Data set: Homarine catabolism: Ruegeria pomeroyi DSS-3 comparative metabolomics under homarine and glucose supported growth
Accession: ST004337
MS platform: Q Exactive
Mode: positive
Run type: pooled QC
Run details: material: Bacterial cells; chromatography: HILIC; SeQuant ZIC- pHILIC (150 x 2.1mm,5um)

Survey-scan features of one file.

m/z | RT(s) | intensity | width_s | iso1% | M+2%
138.091 | 447 | 9.7e4 | 146 | - | -
232.092 | 447 | 6.9e4 | 11 | - | -
103.956 | 447 | 2.9e4 | 11 | - | -
97.084 | 447 | 2.8e4 | 7 | - | -
107.061 | 448 | 2.7e4 | 7 | - | -
142.086 | 448 | 2.7e4 | 7 | - | -
213.094 | 448 | 2.7e4 | 26 | - | -
180.057 | 449 | 1.1e5 | 17 | - | -
243.207 | 449 | 3.3e4 | 12 | - | -
163.075 | 450 | 4.0e4 | 43 | - | -
109.102 | 450 | 3.1e4 | 9 | - | -
367.094 | 450 | 3.0e4 | 31 | - | -
115.051 | 450 | 2.8e4 | 7 | - | -
110.060 | 450 | 2.4e4 | 9 | - | -
218.936 | 451 | 5.0e4 | 53 | - | -
115.948 | 451 | 3.9e4 | 19 | - | -
164.136 | 451 | 2.4e4 | 5 | - | -
144.065 | 451 | 2.3e4 | 8 | - | -
64.017 | 452 | 1.7e5 | 38 | - | -
277.095 | 452 | 3.3e4 | 7 | - | -
183.186 | 452 | 3.3e4 | 9 | - | -
206.102 | 452 | 3.1e4 | 9 | - | -
144.927 | 453 | 8.8e4 | 69 | - | -
151.035 | 453 | 6.3e4 | 18 | - | -
125.107 | 453 | 5.5e4 | 95 | - | -
125.071 | 453 | 3.8e4 | 12 | - | -
336.326 | 453 | 3.3e4 | 18 | - | -
60.082 | 453 | 3.2e4 | 19 | - | -
286.249 | 453 | 3.0e4 | 24 | - | -
104.968 | 453 | 2.9e4 | 9 | - | -
62.983 | 454 | 1.3e5 | 79 | - | -
396.395 | 454 | 4.5e4 | 80 | - | -
122.007 | 454 | 4.1e4 | 31 | - | -
87.094 | 455 | 1.3e5 | 7 | - | -
133.064 | 455 | 3.6e4 | 20 | - | -
256.059 | 455 | 2.5e4 | 7 | - | -
141.001 | 455 | 5.7e4 | 47 | - | -
167.154 | 455 | 3.5e4 | 81 | - | -
140.959 | 455 | 3.0e4 | 6 | - | -
107.072 | 455 | 3.0e4 | 8 | - | -
185.129 | 455 | 2.6e4 | 5 | - | -
163.001 | 457 | 3.7e4 | 13 | - | -
124.044 | 457 | 3.6e4 | 9 | - | -
180.102 | 457 | 3.1e4 | 7 | - | -
123.081 | 457 | 2.9e4 | 41 | - | -
112.076 | 457 | 2.3e4 | 7 | - | -
180.383 | 457 | 7.9e4 | 9 | - | -
181.643 | 457 | 6.9e4 | 9 | - | -
100.937 | 457 | 5.9e4 | 14 | - | -
222.112 | 457 | 5.0e4 | 40 | - | -
213.094 | 457 | 3.7e4 | 12 | - | -
60.067 | 457 | 3.5e4 | 22 | - | -
239.065 | 458 | 1.4e5 | 14 | - | -
85.077 | 458 | 1.1e5 | 10 | - | -
104.968 | 458 | 5.2e4 | 8 | - | -
103.956 | 458 | 3.3e4 | 5 | - | -
136.022 | 458 | 3.1e4 | 16 | - | -
119.992 | 459 | 1.3e5 | 16 | - | -
174.014 | 459 | 5.0e4 | 9 | - | -
227.190 | 459 | 3.8e4 | 24 | - | -
95.086 | 459 | 3.8e4 | 7 | - | -
128.071 | 459 | 3.0e4 | 10 | - | -
275.104 | 459 | 2.7e4 | 25 | - | -
107.072 | 460 | 1.2e5 | 5 | - | -
165.988 | 460 | 1.0e5 | 15 | - | -
145.986 | 460 | 5.8e4 | 74 | - | -
180.966 | 460 | 5.6e4 | 8 | - | -
150.964 | 460 | 4.3e4 | 18 | - | -
154.059 | 460 | 3.1e4 | 10 | - | -
152.071 | 460 | 2.4e4 | 5 | - | -
119.126 | 461 | 1.5e5 | 17 | - | -
236.073 | 461 | 4.7e4 | 94 | - | -
111.067 | 461 | 2.6e4 | 8 | - | -
235.913 | 462 | 4.3e4 | 30 | - | -
112.062 | 462 | 3.9e4 | 15 | - | -
154.077 | 462 | 3.7e4 | 13 | - | -
107.967 | 462 | 3.4e4 | 39 | - | -
250.051 | 463 | 1.7e5 | 67 | - | -
150.058 | 463 | 1.5e5 | 9 | - | -
227.065 | 463 | 9.1e4 | 9 | - | -
123.056 | 463 | 6.7e4 | 109 | - | -
102.055 | 463 | 5.8e4 | 13 | - | -
193.095 | 463 | 5.6e4 | 47 | - | -
90.046 | 463 | 5.3e4 | 10 | - | -
343.295 | 463 | 4.9e4 | 21 | - | -
67.042 | 463 | 4.2e4 | 38 | - | -
64.030 | 463 | 4.2e4 | 11 | - | -
231.055 | 463 | 4.0e4 | 9 | - | -
229.199 | 463 | 3.9e4 | 124 | - | -
104.037 | 463 | 3.2e4 | 22 | - | -
63.081 | 463 | 2.2e4 | 8 | - | -
86.097 | 464 | 1.7e5 | 13 | - | -
172.977 | 464 | 1.4e5 | 11 | - | -
197.041 | 464 | 1.2e5 | 10 | - | -
125.107 | 464 | 8.5e4 | 13 | - | -
162.009 | 464 | 7.1e4 | 34 | - | -
276.108 | 464 | 4.7e4 | 14 | - | -
227.177 | 464 | 4.2e4 | 6 | - | -
102.034 | 464 | 4.0e4 | 18 | - | -
384.064 | 464 | 3.4e4 | 8 | - | -
126.105 | 465 | 1.7e5 | 10 | - | -
176.140 | 465 | 1.1e5 | 27 | - | -
316.100 | 465 | 6.1e4 | 11 | - | -
139.050 | 465 | 5.2e4 | 15 | - | -
294.118 | 465 | 4.8e4 | 11 | - | -
233.915 | 465 | 4.0e4 | 52 | - | -
88.097 | 465 | 3.6e4 | 9 | - | -
270.148 | 465 | 3.6e4 | 32 | - | -
234.185 | 465 | 3.0e4 | 83 | - | -
172.097 | 465 | 2.9e4 | 19 | - | -
124.458 | 466 | 4.7e4 | 10 | - | -
123.744 | 466 | 4.3e4 | 18 | - | -
174.126 | 466 | 4.0e4 | 7 | - | -
336.326 | 466 | 4.0e4 | 68 | - | -
228.069 | 466 | 3.4e4 | 53 | - | -
96.081 | 466 | 2.9e4 | 64 | - | -
113.108 | 467 | 1.2e5 | 27 | - | -
120.102 | 467 | 8.8e4 | 14 | - | -
445.165 | 467 | 3.8e4 | 34 | - | -
185.128 | 467 | 3.1e4 | 22 | - | -
208.134 | 467 | 3.0e4 | 13 | - | -
235.081 | 468 | 6.9e4 | 90 | - | -
113.046 | 468 | 3.7e4 | 25 | - | -
69.045 | 468 | 3.6e4 | 42 | - | -
216.067 | 468 | 2.8e4 | 20 | - | -
123.643 | 468 | 2.2e4 | 11 | - | -
83.086 | 468 | 2.2e4 | 27 | - | -
62.073 | 469 | 9.0e4 | 17 | - | -
188.032 | 469 | 2.6e4 | 6 | - | -
152.071 | 469 | 2.2e4 | 11 | - | -
179.126 | 469 | 2.1e4 | 24 | - | -
139.050 | 470 | 5.7e4 | 6 | - | -
125.110 | 470 | 5.3e4 | 11 | - | -
128.107 | 470 | 2.4e4 | 7 | - | -
142.123 | 471 | 2.8e4 | 27 | - | -
302.147 | 471 | 2.7e4 | 6 | - | -
420.332 | 471 | 2.5e4 | 14 | - | -
244.191 | 471 | 2.4e4 | 19 | - | -
256.059 | 471 | 2.3e4 | 18 | - | -
360.324 | 471 | 2.1e4 | 26 | - | -
124.459 | 471 | 3.5e4 | 6 | - | -
119.084 | 471 | 3.4e4 | 18 | - | -
191.085 | 471 | 2.5e4 | 15 | - | -
250.178 | 471 | 2.1e4 | 31 | - | -
149.060 | 471 | 2.1e4 | 8 | - | -
317.192 | 471 | 1.8e4 | 29 | - | -
278.995 | 472 | 2.2e4 | 27 | - | -
182.048 | 472 | 2.1e4 | 29 | - | -
131.163 | 473 | 1.6e5 | 35 | - | -
133.072 | 473 | 2.6e4 | 9 | - | -
137.107 | 473 | 2.1e4 | 25 | - | -
142.086 | 473 | 1.9e4 | 34 | - | -
610.184 | 473 | 1.8e4 | 10 | - | -
234.918 | 473 | 1.8e4 | 22 | - | -
155.054 | 474 | 9.4e4 | 14 | - | -
332.097 | 474 | 6.8e4 | 15 | - | -
144.066 | 474 | 3.4e4 | 6 | - | -
103.956 | 474 | 3.0e4 | 34 | - | -
72.045 | 474 | 1.9e4 | 17 | - | -
218.937 | 475 | 3.5e4 | 34 | - | -
115.095 | 475 | 1.8e4 | 17 | - | -
116.107 | 476 | 2.8e4 | 30 | - | -
65.027 | 476 | 2.0e4 | 47 | - | -
143.154 | 476 | 1.8e4 | 9 | - | -
126.066 | 477 | 1.6e5 | 4 | - | -
114.067 | 477 | 1.6e5 | 4 | - | -
136.087 | 477 | 1.3e5 | 4 | - | -
156.077 | 477 | 1.3e5 | 5 | - | -
125.082 | 477 | 1.2e5 | 4 | - | -
117.066 | 477 | 1.2e5 | 4 | - | -
151.097 | 477 | 1.1e5 | 4 | - | -
128.082 | 477 | 1.1e5 | 5 | - | -
152.082 | 477 | 1.0e5 | 7 | - | -
169.108 | 477 | 9.4e4 | 7 | - | -
125.071 | 477 | 8.5e4 | 4 | - | -
100.051 | 477 | 8.2e4 | 4 | - | -
111.092 | 477 | 7.2e4 | 6 | - | -
109.076 | 477 | 7.1e4 | 4 | - | -
115.087 | 477 | 7.1e4 | 4 | - | -
195.088 | 477 | 5.7e4 | 5 | - | -
150.103 | 477 | 5.3e4 | 7 | - | -
108.056 | 477 | 4.7e4 | 7 | - | -
127.062 | 477 | 4.2e4 | 4 | - | -
130.061 | 477 | 3.4e4 | 10 | - | -
232.119 | 477 | 3.4e4 | 31 | - | -
268.104 | 477 | 3.3e4 | 22 | - | -
198.124 | 477 | 3.2e4 | 24 | - | -
170.129 | 477 | 1.9e4 | 31 | - | -
161.092 | 477 | 1.8e4 | 11 | - | -
189.123 | 477 | 1.7e4 | 32 | - | -
212.033 | 478 | 2.5e4 | 27 | - | -
327.141 | 478 | 1.9e4 | 12 | - | -
141.034 | 479 | 3.3e4 | 16 | - | -
295.058 | 479 | 2.3e4 | 16 | - | -
189.074 | 479 | 2.3e4 | 24 | - | -
142.117 | 479 | 1.9e4 | 52 | - | -
307.044 | 480 | 1.3e5 | 18 | 12 | 10
269.088 | 481 | 1.2e5 | 17 | - | -
140.959 | 481 | 2.6e4 | 33 | - | -
178.072 | 482 | 4.1e4 | 14 | - | -
299.943 | 483 | 1.7e4 | 21 | - | -
142.080 | 484 | 1.7e5 | 4 | - | -
114.067 | 484 | 1.6e5 | 4 | - | -
154.098 | 484 | 1.4e5 | 4 | - | -
136.087 | 484 | 1.4e5 | 4 | - | -
117.066 | 484 | 1.3e5 | 4 | - | -
156.077 | 484 | 1.3e5 | 6 | - | -
151.098 | 484 | 1.2e5 | 4 | - | -
138.066 | 484 | 1.0e5 | 4 | - | -
128.082 | 484 | 1.0e5 | 4 | - | -
169.108 | 484 | 9.4e4 | 7 | - | -
152.082 | 484 | 9.2e4 | 5 | - | -
125.071 | 484 | 9.2e4 | 4 | - | -
149.082 | 484 | 9.1e4 | 4 | - | -
100.051 | 484 | 9.1e4 | 4 | - | -
131.082 | 484 | 7.5e4 | 4 | - | -
109.076 | 484 | 6.9e4 | 4 | - | -
195.088 | 484 | 6.7e4 | 4 | - | -
108.056 | 484 | 5.6e4 | 5 | - | -
206.103 | 484 | 5.4e4 | 5 | - | -
126.103 | 484 | 5.2e4 | 5 | - | -
111.067 | 484 | 4.8e4 | 5 | - | -
127.062 | 484 | 4.7e4 | 4 | - | -
96.056 | 484 | 4.5e4 | 4 | - | -
143.081 | 484 | 4.3e4 | 6 | - | -
139.087 | 484 | 4.2e4 | 6 | - | -
99.092 | 484 | 3.6e4 | 5 | - | -
101.035 | 484 | 2.6e4 | 21 | - | -
217.107 | 484 | 2.1e4 | 43 | - | -
121.076 | 484 | 2.1e4 | 18 | - | -
169.097 | 484 | 2.1e4 | 19 | - | -
154.059 | 484 | 2.1e4 | 26 | - | -
246.134 | 484 | 1.7e4 | 10 | - | -
188.071 | 485 | 7.8e4 | 20 | - | -
249.196 | 485 | 2.7e4 | 41 | - | -
266.100 | 485 | 2.0e4 | 26 | - | -
300.977 | 486 | 3.1e4 | 27 | - | -
288.290 | 486 | 1.8e4 | 77 | - | -
122.007 | 487 | 4.1e4 | 33 | - | -
92.132 | 487 | 2.5e4 | 20 | - | -
133.063 | 487 | 2.3e4 | 7 | - | -
144.102 | 488 | 1.4e5 | 17 | 9 | -
208.116 | 488 | 1.4e5 | 18 | 12 | -
138.137 | 488 | 1.1e5 | 19 | - | -
205.097 | 488 | 7.9e4 | 16 | - | -
356.881 | 488 | 2.5e4 | 29 | - | -
168.946 | 489 | 1.8e4 | 25 | - | -
191.089 | 490 | 1.3e5 | 19 | - | -
93.138 | 490 | 1.1e5 | 24 | - | -
137.130 | 490 | 3.6e4 | 13 | - | -
137.984 | 490 | 2.0e4 | 29 | - | -
224.100 | 490 | 1.7e4 | 7 | - | -
121.040 | 490 | 1.7e4 | 16 | - | -
125.038 | 493 | 6.4e4 | 85 | - | -
163.033 | 494 | 2.0e4 | 27 | - | -
89.108 | 495 | 2.1e4 | 20 | - | -
144.066 | 495 | 2.1e4 | 39 | - | -
396.916 | 495 | 2.0e4 | 18 | - | -
129.139 | 495 | 1.9e4 | 46 | - | -
60.058 | 496 | 1.3e5 | 13 | - | -
128.144 | 496 | 4.4e4 | 40 | - | -
157.170 | 496 | 2.9e4 | 68 | - | -
162.112 | 496 | 1.9e4 | 15 | - | -
133.076 | 496 | 1.9e4 | 76 | - | -
277.096 | 496 | 1.8e4 | 22 | - | -
193.134 | 497 | 2.2e4 | 50 | - | -
342.203 | 497 | 1.9e4 | 10 | - | -
337.983 | 498 | 5.0e4 | 9 | - | -
335.985 | 498 | 4.3e4 | 10 | - | -
439.891 | 498 | 2.3e4 | 8 | - | -
142.869 | 499 | 5.1e4 | 13 | - | -
167.922 | 499 | 4.9e4 | 10 | - | -
158.081 | 499 | 4.9e4 | 30 | - | -
94.546 | 499 | 1.9e4 | 38 | - | -
165.924 | 501 | 4.4e4 | 13 | - | -
133.064 | 501 | 2.1e4 | 15 | - | -
88.076 | 504 | 1.6e5 | 111 | - | -
126.053 | 504 | 2.0e4 | 28 | - | -
133.063 | 504 | 1.7e4 | 6 | - | -
81.045 | 505 | 1.1e5 | 18 | 9 | -
608.702 | 505 | 2.8e4 | 18 | - | -
317.843 | 505 | 2.8e4 | 19 | - | -
111.039 | 505 | 2.1e4 | 19 | - | -
397.757 | 505 | 1.7e4 | 15 | - | -
610.700 | 506 | 3.8e4 | 18 | - | -
141.066 | 506 | 3.8e4 | 18 | - | -
615.654 | 506 | 1.7e4 | 21 | - | -
159.076 | 507 | 4.6e4 | 16 | - | -
142.080 | 507 | 4.2e4 | 12 | - | -
312.888 | 507 | 4.1e4 | 15 | - | -
169.108 | 507 | 2.3e4 | 5 | - | -
116.985 | 508 | 5.2e4 | 17 | - | -
506.794 | 508 | 4.4e4 | 15 | - | -
612.697 | 508 | 3.4e4 | 14 | - | -
605.744 | 509 | 5.1e4 | 14 | - | -
511.749 | 509 | 4.1e4 | 18 | - | -
508.792 | 509 | 3.7e4 | 15 | - | -
510.789 | 509 | 2.0e4 | 14 | - | -
91.030 | 510 | 9.2e4 | 238 | - | -
114.987 | 510 | 5.4e4 | 15 | - | -
603.746 | 510 | 4.3e4 | 12 | - | -
607.742 | 510 | 3.7e4 | 14 | - | -
504.795 | 510 | 2.3e4 | 14 | - | -
601.747 | 510 | 2.1e4 | 15 | - | -
222.149 | 510 | 1.7e4 | 23 | - | -
227.980 | 511 | 6.1e4 | 35 | - | -
315.845 | 511 | 2.9e4 | 21 | - | -
516.704 | 511 | 2.2e4 | 17 | - | -
310.890 | 512 | 3.7e4 | 15 | - | -
111.081 | 512 | 1.8e4 | 43 | - | -
244.093 | 513 | 1.1e5 | 16 | 18 | -
117.114 | 514 | 7.1e4 | 35 | - | -
513.747 | 514 | 3.8e4 | 18 | - | -
283.906 | 514 | 2.2e4 | 29 | - | -
266.075 | 514 | 2.0e4 | 16 | - | -
509.751 | 514 | 1.9e4 | 17 | - | -
248.991 | 514 | 1.7e4 | 20 | - | -
208.133 | 515 | 2.6e4 | 22 | - | -
135.044 | 515 | 1.9e4 | 15 | - | -
322.799 | 515 | 1.7e4 | 22 | - | -
140.034 | 516 | 2.8e4 | 18 | - | -
420.332 | 517 | 1.9e4 | 75 | - | -
224.128 | 519 | 4.2e4 | 17 | - | -
225.982 | 520 | 5.3e4 | 37 | - | -
242.223 | 520 | 4.6e4 | 53 | - | -
241.960 | 520 | 2.2e4 | 36 | - | -
680.480 | 520 | 2.2e4 | 81 | - | -
367.094 | 520 | 2.4e4 | 45 | - | -
227.163 | 520 | 2.1e4 | 35 | - | -
60.067 | 522 | 2.9e4 | 61 | - | -
98.097 | 522 | 1.7e4 | 32 | - | -
133.063 | 522 | 2.1e4 | 20 | - | -
278.944 | 522 | 1.9e4 | 13 | - | -
343.154 | 522 | 1.7e4 | 70 | - | -
182.024 | 522 | 1.7e4 | 43 | - | -
156.038 | 523 | 7.1e4 | 14 | - | -
198.128 | 523 | 2.1e4 | 79 | - | -
128.107 | 523 | 2.0e4 | 49 | - | -
155.555 | 523 | 2.0e4 | 7 | - | -
280.165 | 523 | 1.8e4 | 17 | - | -
439.891 | 524 | 2.3e4 | 14 | - | -
280.942 | 524 | 2.1e4 | 14 | - | -
213.094 | 524 | 1.8e4 | 58 | - | -
243.958 | 525 | 2.3e4 | 36 | - | -
227.155 | 525 | 2.0e4 | 22 | - | -
105.069 | 525 | 1.7e4 | 34 | - | -
88.113 | 526 | 1.6e5 | 30 | - | -
138.028 | 526 | 1.6e5 | 13 | - | -
81.045 | 526 | 1.4e5 | 231 | - | -
213.107 | 526 | 8.6e4 | 13 | - | -
113.033 | 526 | 6.7e4 | 11 | - | -
196.081 | 526 | 5.3e4 | 14 | - | -
388.123 | 526 | 2.9e4 | 12 | - | -
82.014 | 526 | 2.6e4 | 31 | - | -
165.139 | 526 | 2.2e4 | 26 | - | -
288.862 | 526 | 2.1e4 | 33 | - | -
314.147 | 526 | 1.7e4 | 7 | - | -
178.033 | 527 | 3.9e4 | 13 | - | -
124.087 | 527 | 3.7e4 | 22 | - | -
275.175 | 527 | 2.6e4 | 21 | - | -
149.060 | 527 | 2.0e4 | 74 | - | -
309.101 | 528 | 1.3e5 | 8 | - | -
200.112 | 528 | 1.1e5 | 11 | - | -
138.969 | 528 | 5.5e4 | 46 | - | -
337.983 | 528 | 4.2e4 | 21 | - | -
195.008 | 528 | 3.8e4 | 14 | - | -
199.018 | 528 | 3.8e4 | 12 | - | -
140.871 | 528 | 3.4e4 | 19 | - | -
60.067 | 528 | 2.7e4 | 9 | - | -
188.128 | 528 | 2.0e4 | 46 | - | -
157.097 | 529 | 5.3e4 | 19 | - | -
136.971 | 529 | 5.3e4 | 41 | - | -
159.113 | 529 | 3.1e4 | 9 | - | -
352.259 | 529 | 2.7e4 | 59 | - | -
176.033 | 529 | 2.6e4 | 13 | - | -
182.077 | 529 | 2.3e4 | 59 | - | -
396.916 | 529 | 1.7e4 | 12 | - | -
176.039 | 530 | 6.9e4 | 9 | - | -
174.039 | 530 | 6.8e4 | 13 | - | -
216.107 | 530 | 6.1e4 | 14 | - | -
243.207 | 530 | 2.3e4 | 20 | - | -
199.169 | 530 | 2.3e4 | 91 | - | -
280.183 | 530 | 2.0e4 | 10 | - | -
97.065 | 530 | 1.8e4 | 72 | - | -
141.001 | 531 | 4.4e4 | 49 | - | -
142.080 | 531 | 3.6e4 | 14 | - | -
106.053 | 531 | 3.3e4 | 26 | - | -
95.086 | 531 | 2.8e4 | 63 | - | -
250.178 | 531 | 2.0e4 | 13 | - | -
199.181 | 532 | 2.3e4 | 11 | - | -
124.041 | 533 | 7.5e4 | 35 | - | -
167.163 | 533 | 3.2e4 | 20 | - | -
140.037 | 533 | 1.9e4 | 20 | - | -
286.249 | 533 | 1.9e4 | 49 | - | -
126.091 | 533 | 1.8e4 | 9 | - | -
157.029 | 533 | 1.6e4 | 22 | - | -
122.081 | 534 | 1.4e5 | 4 | - | -
127.140 | 534 | 8.3e4 | 20 | - | -
79.125 | 534 | 5.1e4 | 21 | - | -
129.102 | 534 | 4.6e4 | 17 | - | -
